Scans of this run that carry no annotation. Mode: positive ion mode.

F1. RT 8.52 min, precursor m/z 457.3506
+++ >33%: [457.3503]
++ 8-33%: [343.2209]
+ <8%: [121.0627 123.0824 345.2428]

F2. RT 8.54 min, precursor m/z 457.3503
+++ >33%: [457.3493]
++ 8-33%: [343.2214]
+ <8%: [345.2425]

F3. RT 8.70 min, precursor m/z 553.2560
+++ >33%: [550.6271 551.6312 553.2559]
+ <8%: [151.1155 298.3420 419.1866 420.1851]

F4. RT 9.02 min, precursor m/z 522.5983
+++ >33%: [522.5976]
+ <8%: [81.0690]

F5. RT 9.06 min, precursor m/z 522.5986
+++ >33%: [522.5974]
+ <8%: [149.0936]

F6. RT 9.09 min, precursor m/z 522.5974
+++ >33%: [522.5975]
+ <8%: [209.0788]

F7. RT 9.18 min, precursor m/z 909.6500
+++ >33%: [909.6480]
+ <8%: [197.0803]

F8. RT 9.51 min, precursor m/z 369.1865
+++ >33%: [209.0785]
++ 8-33%: [81.0720 109.1033 121.0620 181.0849 183.0612 184.8887 210.0799 253.1433 266.9961]

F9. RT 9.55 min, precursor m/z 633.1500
+++ >33%: [633.1500]
++ 8-33%: [357.0689]
+ <8%: [223.0656 224.0633 225.0630 281.0512 299.0592 301.0665 355.0704 356.0695]

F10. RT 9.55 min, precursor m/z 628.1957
+++ >33%: [223.0642 285.0112 299.0623 355.0705 356.0689]
++ 8-33%: [225.0454 266.9982 357.0687 359.0266 371.1012]

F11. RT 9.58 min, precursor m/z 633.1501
+++ >33%: [633.1520]
++ 8-33%: [357.0677]
+ <8%: [197.0808 223.0653 225.0658 242.8452 301.0569 355.0685 356.0719 631.4502]

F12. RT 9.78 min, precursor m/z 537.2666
+++ >33%: [495.2997]
++ 8-33%: [184.8887 282.2814 496.3029 497.3073]
+ <8%: [80.9489 281.2952 299.3061 346.7809 363.2090]

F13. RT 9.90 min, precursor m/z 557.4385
+++ >33%: [557.4410]
++ 8-33%: [184.8911 555.4321]
+ <8%: [123.0444 554.3776]

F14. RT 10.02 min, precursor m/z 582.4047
+++ >33%: [582.4047]
++ 8-33%: [579.6682]
+ <8%: [80.9498 123.0422 267.1201 283.1146 578.6550]

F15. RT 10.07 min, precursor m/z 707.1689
+++ >33%: [707.1680]
++ 8-33%: [357.0665]
+ <8%: [223.0641 225.0563 285.0052 301.0625 355.0715 356.0708 373.1020 431.0851]

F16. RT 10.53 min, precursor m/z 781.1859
+++ >33%: [781.1869]
++ 8-33%: [355.0703 357.0716]
+ <8%: [137.0570 223.0665 287.0106 299.0626 301.0618 356.0730 431.0829]

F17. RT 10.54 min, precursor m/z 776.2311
+++ >33%: [355.0703]
++ 8-33%: [223.0641 281.0512 285.0084 299.0609 341.0193 356.0707 359.0328 371.1003 429.0892]

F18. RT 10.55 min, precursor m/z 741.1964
+++ >33%: [149.0448 281.0511 299.0627 341.0176 359.0287]
++ 8-33%: [167.0554 225.0432 239.0959 300.0610 415.0379]

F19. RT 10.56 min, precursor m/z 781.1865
+++ >33%: [781.1860]
++ 8-33%: [299.0619 355.0691 356.0724 357.0694 359.0272]
+ <8%: [225.0596 281.0524 300.0657 301.0627]

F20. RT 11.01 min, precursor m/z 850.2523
+++ >33%: [355.0695]
++ 8-33%: [223.0655 285.0105 299.0629 356.0717 357.0664 359.0291 371.1015 372.1034 429.0874]

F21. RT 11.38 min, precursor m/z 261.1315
+++ >33%: [261.1313]
++ 8-33%: [202.8695]
+ <8%: [123.0416 192.8769 220.8638 230.8582]

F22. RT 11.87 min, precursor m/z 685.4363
+++ >33%: [685.4360]

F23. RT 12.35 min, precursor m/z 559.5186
+++ >33%: [559.5190]
+ <8%: [107.9669 123.0414 181.0821 209.0780 237.1123 255.1238 265.1051 269.1385 557.3076]

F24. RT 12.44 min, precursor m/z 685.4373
+++ >33%: [685.4356]
++ 8-33%: [137.0562 181.0851 255.1248]
+ <8%: [107.9683 123.0399 193.0850 209.0801 223.0935 311.1466]

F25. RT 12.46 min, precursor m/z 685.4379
+++ >33%: [685.4370]
++ 8-33%: [123.0421 181.0816 237.1094 683.6420]
+ <8%: [193.0835 255.1217 295.1490 325.1614 683.2884]

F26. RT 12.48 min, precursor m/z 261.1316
+++ >33%: [261.1325]
++ 8-33%: [189.0944]
+ <8%: [121.0684 123.1147 146.0718 158.0727 243.0554]

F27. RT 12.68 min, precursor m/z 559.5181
+++ >33%: [559.5168]
++ 8-33%: [181.0834]
+ <8%: [123.0426 132.9894 158.9638 197.0765 237.1102 251.1273 267.1161 557.3039]

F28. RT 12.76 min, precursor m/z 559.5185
+++ >33%: [559.5178]
++ 8-33%: [123.0414]
+ <8%: [158.9630 179.0683 209.0831 223.0925 239.0901 279.1213 557.3051 557.4301]

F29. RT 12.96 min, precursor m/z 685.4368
+++ >33%: [685.4407]
++ 8-33%: [123.0414 181.0833 197.0779 209.0817 226.9515 329.1589 683.4319]
+ <8%: [251.1248 325.1630]

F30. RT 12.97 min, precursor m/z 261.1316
+++ >33%: [261.1316]
+ <8%: [123.0426 132.9864 220.1720 245.1502]

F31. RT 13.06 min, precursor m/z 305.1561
+++ >33%: [305.1579]
++ 8-33%: [80.9485 303.1418]
+ <8%: [212.2398]

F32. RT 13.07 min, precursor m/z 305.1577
+++ >33%: [305.1581]
++ 8-33%: [80.9483 303.1401]
+ <8%: [82.9439 167.9936 212.2363 249.1087]

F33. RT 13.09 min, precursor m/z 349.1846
+++ >33%: [349.1843]
++ 8-33%: [293.1378 347.1701]
+ <8%: [123.0423 201.0912 291.1580]

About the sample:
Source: Homo sapiens
Instrument: maXis
Preparation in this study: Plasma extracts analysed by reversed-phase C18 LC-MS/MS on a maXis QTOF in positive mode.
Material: blood plasma
Method: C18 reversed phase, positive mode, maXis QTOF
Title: ONR - Human-Plasma - QTOF
